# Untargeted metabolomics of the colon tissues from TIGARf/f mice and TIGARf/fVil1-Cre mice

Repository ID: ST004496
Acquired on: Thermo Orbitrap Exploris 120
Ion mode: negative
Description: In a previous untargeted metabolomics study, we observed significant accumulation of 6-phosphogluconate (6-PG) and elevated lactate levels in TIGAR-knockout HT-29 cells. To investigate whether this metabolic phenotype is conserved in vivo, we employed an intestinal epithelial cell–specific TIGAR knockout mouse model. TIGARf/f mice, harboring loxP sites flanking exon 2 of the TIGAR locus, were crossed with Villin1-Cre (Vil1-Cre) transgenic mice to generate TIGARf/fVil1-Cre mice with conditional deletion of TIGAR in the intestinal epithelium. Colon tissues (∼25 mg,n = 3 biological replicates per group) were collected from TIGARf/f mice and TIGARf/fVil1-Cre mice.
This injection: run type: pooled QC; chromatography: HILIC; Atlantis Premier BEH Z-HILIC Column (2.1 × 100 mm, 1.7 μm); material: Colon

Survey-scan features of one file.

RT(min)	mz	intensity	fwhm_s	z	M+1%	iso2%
4.57	325.114	2.7e6	4	1	12	-
4.57	189.013	8.7e5	4	-	-	-
4.57	96.970	4.8e5	5	-	-	-
4.57	191.020	4.3e6	2	-	-	-
4.57	430.156	2.8e6	3	1	19	4
4.57	168.989	1.3e6	29	-	-	-
4.57	87.009	4.5e6	2	-	-	-
4.57	88.040	4.3e6	4	-	-	-
4.57	457.167	5.7e5	4	1	17	-
4.57	142.020	4.1e5	5	-	-	-
4.58	99.009	1.9e6	2	-	-	-
4.58	305.135	1.3e6	8	-	-	-
4.58	168.043	1.1e6	2	-	-	-
4.58	245.076	5.1e5	4	-	-	-
4.58	113.036	3.6e6	1	-	-	-
4.59	85.004	6.0e5	1	-	-	-
4.59	101.024	3.3e6	4	-	-	-
4.59	348.086	8.8e5	3	-	-	-
4.59	277.140	6.1e5	4	1	17	-
4.59	213.049	5.0e5	6	-	-	-
4.59	156.991	4.9e5	8	-	-	-
4.60	285.082	1.7e6	3	-	-	-
4.60	78.959	1.5e6	6	-	-	-
4.60	255.233	6.9e5	28	-	-	-
4.60	78.958	5.6e5	4	-	-	-
4.61	655.223	1.7e6	4	1	26	-
4.61	319.091	1.5e6	4	-	-	-
4.61	912.325	1.0e6	4	1	31	-
4.61	243.077	7.1e5	5	-	-	-
4.61	245.114	5.9e5	9	-	-	-
4.61	875.343	5.7e5	4	-	-	-
4.61	770.301	4.1e5	2	1	30	-
4.61	89.024	4.8e6	2	-	-	-
4.61	101.024	4.5e6	1	-	-	-
4.61	618.241	6.3e5	4	1	27	-
4.61	466.133	5.0e5	4	-	-	-
4.61	302.101	4.8e5	4	-	-	-
4.61	499.183	4.6e5	3	-	-	-
4.61	388.149	4.5e6	3	1	13	-
4.61	88.040	3.9e6	1	-	-	-
4.61	299.102	2.7e6	4	-	-	-
4.61	398.119	2.3e6	7	-	-	-
4.61	168.043	1.7e6	3	-	-	-
4.61	152.996	1.5e6	4	-	-	-
4.61	171.006	1.5e6	5	-	-	-
4.61	565.202	1.3e6	4	1	21	-
4.61	784.150	1.2e6	4	1	41	-
4.61	95.025	1.2e6	4	-	-	-
4.61	257.043	1.0e6	4	1	10	-
4.61	671.197	7.5e5	4	-	-	-
4.61	70.030	5.6e5	3	-	-	-
4.61	196.028	4.9e5	1	-	-	-
4.61	645.252	4.7e5	2	-	-	-
4.61	292.072	4.7e5	3	-	-	-
4.61	737.226	4.5e5	7	-	-	-
4.62	114.020	3.5e6	4	-	-	-
4.62	133.014	1.7e6	8	-	-	-
4.62	428.109	1.4e6	3	-	-	-
4.62	170.046	5.3e5	2	-	-	-
4.62	822.304	5.0e5	3	-	-	-
4.62	239.077	2.2e6	1	-	-	-
4.62	135.030	1.9e6	7	-	-	-
4.62	180.059	1.1e6	2	-	-	-
4.62	520.123	4.6e5	3	-	-	-
4.63	88.040	4.0e6	5	-	-	-
4.63	448.122	1.6e6	4	1	17	-
4.63	102.056	1.2e6	7	-	-	-
4.63	386.122	1.0e6	4	-	-	-
4.63	154.062	8.6e5	9	-	-	-
4.63	83.014	2.2e6	2	-	-	-
4.63	72.009	1.2e6	7	-	-	-
4.63	284.099	6.8e5	4	-	-	-
4.64	71.014	3.7e6	4	-	-	-
4.64	196.028	6.5e5	2	-	-	-
4.64	307.067	7.5e5	3	-	-	-
4.65	85.029	4.1e6	1	-	-	-
4.65	112.052	2.8e6	2	-	-	-
4.65	119.035	1.3e6	4	-	-	-
4.65	230.115	4.7e5	3	-	-	-
4.65	186.038	8.0e5	8	-	-	-
4.65	189.088	6.5e5	4	-	-	-
4.66	256.044	7.2e5	3	-	-	-
4.66	305.045	7.7e5	6	-	-	-
4.66	187.109	6.3e5	6	-	-	-
4.66	456.104	4.6e5	3	-	-	-
4.66	96.970	1.3e6	2	-	-	-
4.66	253.057	6.0e5	11	-	-	-
4.66	166.975	5.6e5	2	-	-	-
4.66	124.007	5.4e5	12	-	-	-
4.66	249.062	4.3e5	3	-	-	-
4.66	446.151	4.3e5	3	1	21	-
4.67	103.004	1.7e6	1	-	-	-
4.67	179.059	1.7e6	1	-	-	-
4.67	179.051	7.0e5	2	-	-	-
4.68	73.030	1.4e6	4	-	-	-
4.68	148.033	1.9e6	2	-	-	-
4.68	177.040	9.6e5	3	-	-	-
4.68	179.051	8.4e5	6	-	-	-
4.69	159.030	1.1e6	4	-	-	-
4.70	119.035	2.0e6	3	-	-	-
4.70	404.104	5.8e5	5	1	17	-
4.70	533.136	6.0e5	4	1	33	-
4.70	75.009	3.5e6	4	-	-	-
4.70	390.101	6.0e5	3	-	-	-
4.71	500.125	5.1e5	3	-	-	-
4.71	74.025	2.4e6	3	-	-	-
4.71	220.083	5.7e5	3	-	-	-
4.72	170.046	1.2e6	4	1	10	-
4.72	84.017	4.1e5	6	-	-	-
4.72	159.030	2.2e6	1	1	8	-
4.72	209.030	1.4e6	7	-	-	-
4.72	423.571	5.3e5	4	2	39	-
4.73	75.009	4.7e6	3	-	-	-
4.73	119.035	2.7e6	3	1	6	-
4.73	103.004	2.2e6	5	-	-	-
4.73	131.035	1.9e6	2	-	-	-
4.73	177.041	1.7e6	4	1	7	21
4.73	130.999	9.1e5	7	-	-	-
4.73	230.997	5.7e5	2	-	-	-
4.73	222.062	5.2e5	4	-	-	-
4.73	367.105	5.0e5	2	-	-	-
4.73	148.033	3.0e6	5	1	20	-
4.73	159.030	2.6e6	2	1	6	-
4.73	73.030	1.8e6	4	-	-	-
4.73	125.024	1.4e6	4	1	9	-
4.73	215.033	1.2e6	4	-	-	-
4.73	200.056	1.1e6	6	-	-	-
4.73	225.062	1.0e6	3	-	-	-
4.73	72.993	8.0e5	6	-	-	-
4.73	173.009	6.7e5	4	-	-	-
4.73	97.030	6.1e5	5	-	-	-
4.73	113.024	5.4e5	4	-	-	-
4.74	117.019	4.7e6	3	1	5	-
4.74	290.088	2.8e6	3	1	15	-
4.74	214.049	1.1e6	5	-	-	-
4.74	112.012	8.4e5	5	-	-	-
4.74	145.014	6.8e5	12	-	-	-
4.74	86.033	5.3e5	4	-	-	-
4.75	281.028	1.6e6	8	-	-	-
4.75	405.028	8.5e5	9	1	19	-
4.75	251.017	7.5e5	8	-	-	-
4.75	261.029	4.4e5	5	-	-	-
4.75	165.040	4.0e6	2	-	-	-
4.75	134.047	4.6e5	5	-	-	-
4.75	169.014	4.3e5	5	-	-	-
4.76	141.017	3.5e6	2	-	-	-
4.76	277.057	3.0e6	5	1	12	-
4.76	343.028	1.0e6	9	1	15	-
4.76	183.030	9.3e5	5	-	-	-
4.76	183.986	6.6e5	6	-	-	-
4.76	234.984	4.8e5	10	-	-	-
4.77	112.052	2.5e6	4	-	-	-
4.77	295.067	5.6e5	5	-	-	-
4.77	88.040	3.5e6	4	-	-	-
4.78	183.986	8.4e5	6	-	-	-
4.78	116.072	6.8e5	3	-	-	-
4.79	89.024	3.9e6	1	-	-	-
4.79	117.019	6.8e5	2	-	-	-
4.79	213.997	4.9e5	10	-	-	-
4.80	417.571	1.6e6	4	2	32	-
4.81	117.019	5.3e5	3	-	-	-
4.81	130.023	4.4e5	5	-	-	-
4.82	88.040	3.2e6	1	-	-	-
4.82	146.966	5.5e5	5	-	-	-
4.82	134.047	5.2e5	7	-	-	-
4.83	71.014	1.7e6	5	-	-	-
4.83	83.014	1.3e6	4	-	-	-
4.83	280.029	4.4e5	9	-	-	-
4.84	89.024	3.7e6	3	-	-	-
4.84	141.017	3.5e6	1	-	-	-
4.84	321.130	6.8e5	4	-	-	-
4.84	117.019	4.9e5	6	-	-	-
4.85	161.046	1.0e6	2	-	-	-
4.85	264.109	8.0e5	4	1	15	-
4.85	320.092	6.9e5	3	-	-	-
4.86	274.177	1.5e6	4	1	14	-
4.86	75.009	6.7e5	3	-	-	-
4.86	101.024	2.5e6	1	-	-	-
4.86	154.062	8.6e5	4	1	7	7
4.86	201.025	6.6e5	2	-	-	-
4.87	141.017	3.8e6	7	-	-	-
4.87	161.046	1.1e6	3	-	-	-
4.88	101.024	2.1e6	3	-	-	-
4.88	174.088	1.4e6	3	-	-	-
4.89	168.989	1.2e6	4	-	-	-
4.89	146.966	7.5e5	10	-	-	-
4.89	134.047	4.4e5	2	-	-	-
4.90	286.060	5.4e5	15	-	-	-
4.92	154.062	8.6e5	3	-	-	-
4.92	259.066	7.4e5	4	1	7	-
4.93	89.024	3.5e6	4	-	-	-
4.93	337.078	1.3e6	3	1	14	3
4.93	256.092	6.2e5	6	1	11	-
4.93	174.088	3.2e6	4	1	6	-
4.93	152.996	5.3e5	2	-	-	-
4.93	134.047	4.6e5	2	-	-	-
4.93	87.045	4.3e5	1	-	-	-
4.94	114.056	8.0e5	1	-	-	-
4.94	111.009	6.3e5	2	-	-	-
4.94	411.126	4.6e5	3	-	-	-
4.94	129.019	2.2e6	1	-	-	-
4.94	74.025	1.2e6	2	-	-	-
4.94	185.057	7.1e5	2	-	-	-
4.94	246.044	6.4e5	19	1	11	5
4.94	298.024	3.4e6	13	-	-	-
4.94	201.025	6.8e5	7	-	-	-
4.95	89.024	3.5e6	3	-	-	-
4.95	141.017	3.2e6	9	-	-	-
4.95	88.040	3.2e6	4	-	-	-
4.95	101.024	1.5e6	2	-	-	-
4.95	378.104	1.0e6	3	1	20	7
4.95	131.035	4.2e6	2	1	6	-
4.95	87.045	1.6e6	2	1	4	-
4.95	87.009	1.5e6	3	-	-	-
4.95	114.056	1.0e6	2	-	-	-
4.95	185.057	9.6e5	2	-	-	-
4.96	378.097	3.7e6	3	1	14	5
4.96	140.012	1.4e6	2	-	-	-
4.96	306.029	9.5e5	17	1	13	-
4.96	594.062	7.4e5	3	1	17	-
4.97	83.025	6.6e5	28	-	-	-
4.97	101.024	1.4e6	2	-	-	-
4.97	134.047	5.2e5	2	-	-	-
4.98	129.019	2.1e6	1	-	-	-
4.98	168.989	1.2e6	2	-	-	-
4.98	99.009	8.2e5	1	1	6	-
4.98	408.162	4.9e5	3	1	23	-
4.99	133.014	9.0e5	2	-	-	-
4.99	134.047	5.1e5	1	-	-	-
4.99	74.025	1.1e6	1	-	-	-
4.99	114.056	6.7e5	2	-	-	-
5.00	217.003	4.1e5	35	-	-	-
5.00	299.026	2.5e6	7	1	7	3
5.01	89.024	3.4e6	1	-	-	-
5.01	88.040	3.2e6	11	-	-	-
5.01	185.057	7.5e5	2	-	-	-
5.01	140.012	2.0e6	4	-	-	-
5.02	152.996	1.4e6	5	-	-	-
5.02	114.056	1.4e6	1	-	-	-
5.02	74.025	1.0e6	1	-	-	-
5.02	201.026	7.3e5	14	1	8	-
5.03	101.024	1.4e6	2	-	-	-
5.03	158.046	9.2e5	1	-	-	-
5.03	115.004	4.9e5	2	-	-	-
5.03	179.056	2.6e6	4	-	-	-
5.03	185.057	2.3e6	2	1	9	3
5.03	114.056	1.9e6	1	1	8	-
5.03	167.046	7.3e5	2	1	9	-
5.03	230.997	6.9e5	2	-	-	-
5.04	152.996	2.3e6	1	-	-	-
5.04	418.092	4.5e5	3	1	17	-
5.04	140.012	3.5e6	2	-	-	-
5.04	296.052	1.5e6	9	-	-	-
5.04	101.024	1.4e6	4	-	-	-
5.04	168.989	1.3e6	6	-	-	-
5.04	467.060	1.3e6	4	1	10	-
5.04	704.098	5.7e5	4	1	18	-
5.05	451.086	4.9e6	3	-	-	-
5.05	410.563	3.0e6	4	2	31	-
5.05	133.014	1.7e6	2	-	-	-
5.05	313.974	1.3e6	3	-	-	-
5.05	688.124	9.8e5	3	1	20	-
5.05	215.046	4.9e5	5	-	-	-
5.05	348.039	4.6e5	4	-	-	-
5.05	292.030	4.6e5	17	-	-	-
5.05	89.024	3.6e6	3	-	-	-
5.05	74.025	1.1e6	2	-	-	-
5.05	429.104	1.1e6	2	1	12	-
5.05	103.004	9.9e5	4	1	5	-
5.05	270.110	5.5e5	2	1	19	-
5.05	822.134	5.0e5	4	1	38	-
5.06	625.257	1.1e6	4	1	30	-
5.06	666.142	5.9e5	3	1	23	-
5.06	539.149	4.2e5	2	1	16	-
5.06	115.004	6.8e5	4	-	-	-
5.06	452.090	5.3e5	4	1	21	-
5.07	324.094	3.1e6	4	1	13	3
5.07	129.019	1.4e6	3	-	-	-
5.07	112.052	2.3e6	3	-	-	-
5.08	78.959	1.8e6	4	-	-	-
5.08	103.004	1.2e6	2	-	-	-
5.08	255.072	9.2e5	4	-	-	-
5.08	99.009	5.8e5	2	-	-	-
5.08	543.114	5.2e5	2	1	20	-
5.08	74.025	9.5e5	2	-	-	-
5.08	110.985	7.2e5	1	-	-	-
5.09	239.115	1.2e6	5	1	11	-
5.09	202.072	5.4e5	3	-	-	-
5.09	133.014	1.5e6	1	-	-	-
5.09	161.046	7.5e5	2	-	-	-
5.09	445.131	5.1e5	2	1	17	-
5.10	303.033	6.9e5	2	-	-	-
5.10	672.236	6.1e5	4	1	28	-
5.11	161.046	1.5e6	1	-	-	-
5.12	133.014	1.9e6	2	-	-	-
5.12	344.032	1.0e6	8	-	-	-
5.12	655.151	4.4e5	3	1	29	-
5.12	328.059	3.9e6	7	-	-	-
5.12	110.985	3.5e6	3	-	-	-
5.12	128.035	9.9e5	4	-	-	-
5.12	196.895	7.3e5	2	-	-	-
5.12	115.004	7.1e5	2	-	-	-
5.12	657.124	4.9e5	3	1	38	-
5.12	168.989	1.2e6	3	-	-	-
5.12	134.047	4.8e5	4	-	-	-
5.13	87.009	2.2e6	7	-	-	-
5.13	225.062	3.8e6	8	1	9	-
5.13	334.072	3.6e6	3	-	-	-
5.13	161.046	2.3e6	2	-	-	-
5.13	216.981	4.7e5	4	-	-	-
5.14	611.242	1.6e6	3	1	23	-
5.14	112.052	2.2e6	2	-	-	-
5.14	74.025	1.2e6	8	-	-	-
5.15	147.030	1.3e6	2	-	-	-
5.16	111.009	2.1e6	4	-	-	-
5.16	112.052	2.1e6	1	-	-	-
5.16	85.029	1.5e6	3	1	7	-
5.16	168.989	1.2e6	1	-	-	-
5.16	133.014	2.1e6	3	-	-	-
5.16	146.046	7.6e5	1	-	-	-
5.17	87.009	2.9e6	2	-	-	-
5.17	128.035	1.3e6	2	-	-	-
5.17	684.084	6.0e5	5	-	-	-
5.17	268.086	5.8e5	5	-	-	-
5.17	744.105	4.1e5	5	-	-	-
5.17	406.001	8.0e5	4	-	-	-
5.17	991.167	5.1e5	4	-	-	-
5.17	325.991	4.1e5	7	-	-	-
5.18	653.140	1.7e6	2	1	25	-
5.18	161.046	1.4e6	2	-	-	-
5.18	635.142	1.3e6	3	-	-	-
5.18	254.078	3.1e6	4	1	12	-
5.18	307.075	2.0e6	4	-	-	-
5.18	143.046	1.3e6	4	1	8	-
5.18	177.034	9.1e5	2	-	-	-
5.18	210.088	6.7e5	3	-	-	-
5.18	179.046	5.6e5	4	-	-	-
5.18	76.520	4.7e5	3	-	-	-
5.19	89.024	3.5e6	3	-	-	-
5.19	196.895	1.5e6	2	-	-	-
5.19	969.185	1.4e6	3	1	39	14
5.19	160.007	1.2e6	4	-	-	-
5.19	210.910	8.0e5	2	-	-	-
5.19	329.062	5.1e5	7	-	-	-
5.20	102.056	3.9e6	1	-	-	-
5.20	161.046	3.2e6	1	1	9	-
5.20	73.567	4.7e5	3	-	-	-
5.20	129.020	3.1e6	1	-	-	-
5.20	194.997	5.0e5	4	-	-	-
5.20	460.025	4.9e5	2	-	-	-
5.21	88.040	2.8e6	3	-	-	-
5.21	774.094	2.5e6	2	1	23	6
5.21	99.045	1.1e6	2	-	-	-
5.21	562.036	5.7e5	5	1	23	-
5.21	209.030	4.2e5	6	-	-	-
5.21	161.046	3.8e6	1	1	8	-
5.21	196.895	3.4e6	2	-	-	-
5.21	241.002	2.4e6	7	-	-	-
5.21	386.042	1.2e6	3	-	-	-
5.21	210.911	1.1e6	2	-	-	-
5.21	103.059	9.8e5	1	-	-	-
5.21	796.076	6.4e5	4	1	27	-
5.21	178.884	5.9e5	3	-	-	-
5.21	197.895	5.0e5	2	-	-	-
5.22	111.009	3.7e6	4	-	-	-
5.22	218.067	2.0e6	1	-	-	-
5.22	264.934	1.4e6	3	-	-	-
5.22	282.945	9.1e5	2	-	-	-
5.22	280.020	5.1e5	2	-	-	-
5.22	89.024	3.5e6	4	-	-	-
5.22	101.024	1.9e6	7	-	-	-
5.22	115.004	3.2e6	1	-	-	-
5.22	413.080	6.7e5	4	-	-	-
5.22	281.984	5.6e5	3	-	-	-
5.22	443.125	4.7e5	2	-	-	-
5.22	388.065	4.4e5	7	-	-	-
5.23	321.130	4.9e6	2	1	13	-
5.23	304.079	3.3e6	3	1	12	-
5.23	165.040	2.3e6	8	-	-	-
5.23	96.970	1.4e6	1	-	-	-
5.23	319.074	9.1e5	3	-	-	-
5.23	173.009	8.8e5	7	-	-	-
5.23	175.025	6.6e5	11	-	-	-
5.23	245.971	5.7e5	4	-	-	-
5.23	712.289	5.0e5	2	-	-	-
5.23	353.036	4.4e5	2	-	-	-
5.23	129.019	4.6e6	4	-	-	-
5.23	147.030	4.1e6	4	1	6	-
5.23	218.067	3.7e6	7	-	-	-
5.23	298.024	3.1e6	9	1	13	-
5.23	195.051	2.3e6	7	-	-	-
5.23	253.050	2.2e6	3	-	-	-
5.23	183.971	1.6e6	2	-	-	-
5.23	99.009	1.2e6	7	-	-	-
5.23	174.023	1.1e6	2	-	-	-
5.23	188.963	9.9e5	3	-	-	-
5.23	130.040	8.5e5	2	-	-	-
5.23	337.063	8.3e5	2	-	-	-
5.23	83.014	8.0e5	5	-	-	-
5.23	398.043	7.4e5	1	-	-	-
